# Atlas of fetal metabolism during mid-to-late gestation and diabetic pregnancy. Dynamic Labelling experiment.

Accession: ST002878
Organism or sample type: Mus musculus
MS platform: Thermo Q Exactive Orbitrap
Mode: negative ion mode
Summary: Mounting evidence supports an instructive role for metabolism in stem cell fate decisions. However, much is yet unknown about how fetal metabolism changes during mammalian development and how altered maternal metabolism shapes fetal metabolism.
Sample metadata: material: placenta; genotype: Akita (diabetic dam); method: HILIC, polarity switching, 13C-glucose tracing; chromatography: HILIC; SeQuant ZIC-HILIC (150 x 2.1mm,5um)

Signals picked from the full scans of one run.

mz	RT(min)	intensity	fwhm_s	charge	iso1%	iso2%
76.9866	17.55	1.2e4	43	-	-	-
216.9332	17.55	1.0e4	30	-	-	-
96.9868	17.55	1.0e4	13	-	-	-
288.9081	17.61	1.7e4	72	-	-	-
174.0771	17.61	1.1e4	46	-	-	-
99.0550	17.61	9.8e3	23	-	-	-
241.0833	17.61	9.6e3	20	-	-	-
162.0771	17.66	1.0e4	39	-	-	-
286.9110	17.71	4.4e4	72	-	-	-
156.9551	17.77	1.4e4	20	-	-	-
259.9198	17.77	1.1e4	39	-	-	-
142.0859	17.77	1.0e4	20	-	-	-
210.9304	17.82	3.7e4	75	-	-	-
452.7994	17.82	1.7e4	451	-	-	-
123.0437	17.82	1.1e4	36	-	-	-
230.0672	17.88	1.4e4	69	-	-	-
130.0859	17.88	1.0e4	26	-	-	-
208.9334	17.93	8.4e4	79	-	-	-
458.8502	17.93	1.1e4	42	-	-	-
536.7821	17.99	1.2e4	36	-	-	-
355.8767	18.04	1.8e4	425	-	-	-
219.9387	18.04	1.1e4	39	-	-	-
153.0655	18.10	6.5e4	36	-	-	-
315.8841	18.10	4.2e4	443	-	-	-
392.8333	18.15	2.3e4	490	-	-	-
412.8611	18.15	1.4e4	111	-	-	-
117.0542	18.15	1.1e4	88	-	-	-
354.8771	18.21	9.3e4	506	-	-	-
192.0218	18.21	2.3e4	294	-	-	-
414.8436	18.26	8.8e4	493	-	-	-
370.8507	18.26	1.9e4	487	-	-	-
291.1990	18.26	1.5e4	551	-	-	-
394.8583	18.26	1.4e4	91	-	-	-
652.7584	18.26	1.3e4	164	-	-	-
133.0127	18.26	1.3e4	91	-	-	-
141.0543	18.26	1.0e4	101	-	-	-
172.9913	18.26	1.0e4	32	-	-	-
156.0401	18.26	1.0e4	36	-	-	-
430.8170	18.31	1.8e4	464	-	-	-
437.8254	18.31	1.7e4	389	-	-	-
97.0280	18.31	1.2e4	337	-	-	-
125.0230	18.31	1.0e4	26	-	-	-
330.8585	18.36	2.4e4	294	-	-	-
374.8510	18.36	2.0e4	426	-	-	-
350.8592	18.36	1.5e4	157	-	-	-
124.9899	18.36	1.5e4	543	-	-	-
588.8509	18.36	1.1e4	42	-	-	-
137.0535	18.36	1.1e4	69	-	-	-
326.1866	18.42	2.7e4	649	-	-	-
352.8404	18.42	1.7e4	440	-	-	-
191.0184	18.48	1.7e5	284	-	-	-
230.1035	18.48	1.1e4	42	-	-	-
329.9233	18.53	8.2e4	396	-	-	-
339.1985	18.53	3.3e4	590	-	-	-
276.9430	18.53	1.4e4	150	-	-	-
167.0524	18.53	1.2e4	13	-	-	-
392.8620	18.58	9.7e4	453	-	-	-
312.1711	18.58	2.9e4	520	-	-	-
316.8816	18.58	2.7e4	423	-	-	-
337.8660	18.58	2.1e4	483	-	-	-
415.8435	18.58	1.9e4	490	-	-	-
492.8616	18.58	1.2e4	52	-	-	-
397.8360	18.58	1.0e4	26	-	-	-
139.0056	18.64	1.5e5	389	-	-	-
297.1519	18.64	4.1e4	530	-	-	-
510.8738	18.64	2.7e4	370	-	-	-
199.0057	18.64	2.5e4	682	-	-	-
544.8440	18.64	1.3e4	23	-	-	-
220.9475	18.64	1.2e4	75	-	-	-
276.9254	18.64	1.1e4	26	-	-	-
567.8378	18.64	1.0e4	23	-	-	-
188.0340	18.69	4.4e4	650	-	-	-
644.8157	18.69	2.0e4	281	-	-	-
343.0621	18.69	1.6e4	233	-	-	-
196.0613	18.69	1.4e4	49	-	-	-
296.8741	18.75	3.3e4	436	-	-	-
518.8165	18.75	1.7e4	330	-	-	-
366.8497	18.75	1.6e4	276	-	-	-
377.8404	18.75	1.5e4	20	-	-	-
117.0542	18.75	1.3e4	36	-	-	-
467.8669	18.75	1.2e4	26	-	-	-
84.0189	18.75	1.1e4	20	-	-	-
252.9436	18.80	3.3e4	350	-	-	-
277.1834	18.80	1.6e4	561	-	-	-
390.8870	18.80	1.4e4	46	-	-	-
393.8613	18.85	2.4e4	430	-	-	-
130.0495	18.85	1.3e4	78	-	-	-
108.0382	18.85	1.2e4	26	-	-	-
436.8681	18.91	1.7e4	314	-	-	-
149.0593	18.96	1.4e4	595	-	-	-
231.0050	19.02	1.4e4	227	-	-	-
354.9023	19.07	2.0e4	304	-	-	-
181.0605	19.13	1.1e4	23	-	-	-
169.0604	19.13	1.1e4	52	-	-	-
432.8542	19.18	2.1e4	383	-	-	-
312.9125	19.18	1.6e4	72	-	-	-
162.0771	19.18	1.2e4	36	-	-	-
156.9551	19.24	2.0e4	82	-	-	-
174.0770	19.29	1.3e4	111	-	-	-
120.9950	19.35	1.5e4	363	-	-	-
